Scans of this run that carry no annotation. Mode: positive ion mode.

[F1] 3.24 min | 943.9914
97.026: 20
263.112: 15
283.096: 13
289.079: 16
447.047: 22
479.876: 18
485.163: 17
505.177: 16
549.152: 14
549.195: 16
625.210: 15
711.665: 12
740.409: 14
943.986: 100

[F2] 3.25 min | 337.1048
133.083: 12
169.064: 12
169.116: 14
173.140: 15
175.092: 12
176.071: 13
177.109: 13
269.012: 15
293.173: 13
301.041: 16
303.198: 13
307.096: 20
335.178: 17
337.103: 100

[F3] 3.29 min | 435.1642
87.047: 22
103.038: 16
134.083: 14
167.066: 31
175.100: 14
181.050: 100
187.074: 18
233.082: 28
234.086: 16
235.093: 16
263.087: 69
387.142: 18
417.159: 25
435.167: 32

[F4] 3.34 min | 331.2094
96.047: 18
101.055: 16
173.062: 10
233.073: 9
277.097: 9
277.172: 6
279.061: 12
293.122: 14
298.158: 11
306.117: 25
321.107: 10
329.202: 11
331.209: 100

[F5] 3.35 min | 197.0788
164.817: 6
197.079: 100

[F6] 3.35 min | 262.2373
153.093: 23
164.924: 66
200.200: 100
201.219: 48
205.084: 41
232.073: 34

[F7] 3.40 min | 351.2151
176.898: 8
181.034: 13
181.085: 8
266.985: 8
306.118: 8
311.032: 5
313.170: 8
346.220: 5
349.206: 22
349.257: 12
351.212: 100

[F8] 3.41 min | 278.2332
186.196: 5
187.189: 9
193.952: 4
199.075: 5
217.098: 5
223.177: 5
225.080: 6
231.220: 8
232.171: 19
233.130: 4
233.172: 4
241.055: 4
273.130: 4
278.232: 100

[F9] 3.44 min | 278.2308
167.092: 4
172.171: 3
186.185: 16
187.194: 4
202.117: 2
211.078: 2
214.163: 3
220.050: 1
225.086: 1
230.214: 5
232.176: 5
260.218: 5
273.135: 2
278.233: 100

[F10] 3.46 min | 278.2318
93.070: 30
218.113: 30
233.128: 21
235.115: 16
273.137: 16
278.232: 100

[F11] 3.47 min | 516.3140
89.061: 83
99.044: 23
131.074: 34
133.086: 100
134.086: 25
155.104: 28
160.106: 26
177.112: 53
178.120: 31
181.090: 38
193.086: 24
221.143: 40
265.161: 29
336.976: 26

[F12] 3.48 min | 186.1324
84.997: 15
124.085: 21
150.996: 17
163.113: 100
169.119: 18
181.921: 14
182.233: 5
186.131: 47

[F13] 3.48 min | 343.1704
95.083: 10
165.057: 7
237.146: 5
298.132: 7
307.191: 9
311.135: 6
323.801: 12
325.084: 12
325.159: 6
326.138: 10
326.372: 4
327.111: 5
341.158: 7
343.172: 100

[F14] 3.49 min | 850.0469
154.959: 5
205.042: 8
228.911: 6
260.164: 7
273.067: 6
319.940: 6
364.010: 6
543.956: 7
563.970: 9
655.971: 6
675.976: 8
808.000: 100
809.006: 10
850.047: 32

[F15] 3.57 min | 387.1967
89.057: 9
133.085: 10
177.115: 12
232.085: 13
241.079: 12
265.166: 7
281.893: 7
287.123: 10
324.187: 8
329.188: 15
348.111: 12
351.181: 13
385.071: 10
387.202: 100

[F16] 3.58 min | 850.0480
122.033: 6
177.091: 5
219.142: 8
359.949: 7
414.252: 5
418.244: 6
471.941: 5
543.954: 8
563.966: 5
655.945: 5
675.972: 16
808.002: 100
809.002: 17
850.056: 34

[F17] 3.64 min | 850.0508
183.113: 5
195.121: 6
228.912: 5
245.936: 5
248.022: 5
319.938: 7
362.203: 5
523.954: 6
563.962: 5
583.976: 6
675.985: 23
807.999: 100
808.997: 15
850.042: 34

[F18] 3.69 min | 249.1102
119.097: 3
159.119: 6
249.112: 100

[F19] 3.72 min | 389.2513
149.029: 14
151.111: 12
177.057: 11
201.054: 13
225.058: 11
277.085: 12
304.196: 11
305.189: 10
309.208: 10
336.122: 12
353.225: 11
370.242: 14
387.234: 28
389.252: 100

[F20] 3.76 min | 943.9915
95.048: 15
195.127: 13
203.149: 13
338.125: 14
349.219: 16
353.211: 19
375.227: 12
380.064: 13
386.237: 14
398.091: 13
412.230: 13
690.274: 14
763.157: 12
943.988: 100

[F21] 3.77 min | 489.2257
87.043: 29
89.057: 46
103.036: 60
133.085: 86
151.035: 28
155.095: 54
177.110: 100
178.115: 27
227.130: 25
309.193: 29
353.078: 28
385.109: 25
431.228: 35
467.387: 25

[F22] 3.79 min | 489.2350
101.060: 28
115.073: 32
133.086: 37
164.075: 26
175.098: 39
177.110: 47
191.176: 34
233.155: 28
325.225: 36
353.213: 22
410.276: 23
435.273: 26
460.259: 26
489.238: 100

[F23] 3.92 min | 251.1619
251.127: 11
251.160: 100

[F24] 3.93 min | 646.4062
95.085: 23
133.080: 21
134.089: 25
157.102: 22
215.130: 64
216.138: 19
218.126: 23
247.127: 23
249.154: 19
265.168: 24
265.995: 20
281.110: 19
611.343: 19
646.404: 100

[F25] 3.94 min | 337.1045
130.038: 26
290.164: 57
293.194: 48
313.200: 84
317.112: 100
318.135: 61

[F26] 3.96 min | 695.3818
119.050: 7
139.081: 7
141.096: 5
161.096: 9
173.141: 6
185.097: 5
185.120: 5
185.136: 5
195.103: 5
207.142: 6
267.163: 7
277.181: 6
287.209: 5
695.380: 100

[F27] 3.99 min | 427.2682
126.098: 11
129.104: 7
149.062: 11
167.137: 10
188.079: 10
231.084: 10
256.182: 8
275.104: 10
324.128: 8
325.143: 10
363.232: 13
411.243: 8
425.295: 11
427.267: 100

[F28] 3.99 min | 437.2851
153.088: 18
195.056: 18
199.147: 27
233.125: 25
258.194: 23
270.110: 23
279.211: 25
302.199: 22
322.159: 21
324.185: 19
332.116: 19
392.238: 21
435.277: 34
437.287: 100

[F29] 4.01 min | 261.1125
125.092: 100
155.134: 65
214.221: 65
259.123: 90

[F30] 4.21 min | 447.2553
149.022: 12
191.102: 11
193.115: 9
195.098: 9
223.137: 9
245.141: 9
292.264: 9
305.158: 9
321.104: 10
339.233: 10
403.215: 13
431.210: 11
445.274: 18
447.255: 100

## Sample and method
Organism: Homo sapiens
MS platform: maXis
Preparation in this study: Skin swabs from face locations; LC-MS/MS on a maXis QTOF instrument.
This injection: material: facial skin swab; treatment: Colgate facial cleanser; time: day 14, 0 hours after use
Study: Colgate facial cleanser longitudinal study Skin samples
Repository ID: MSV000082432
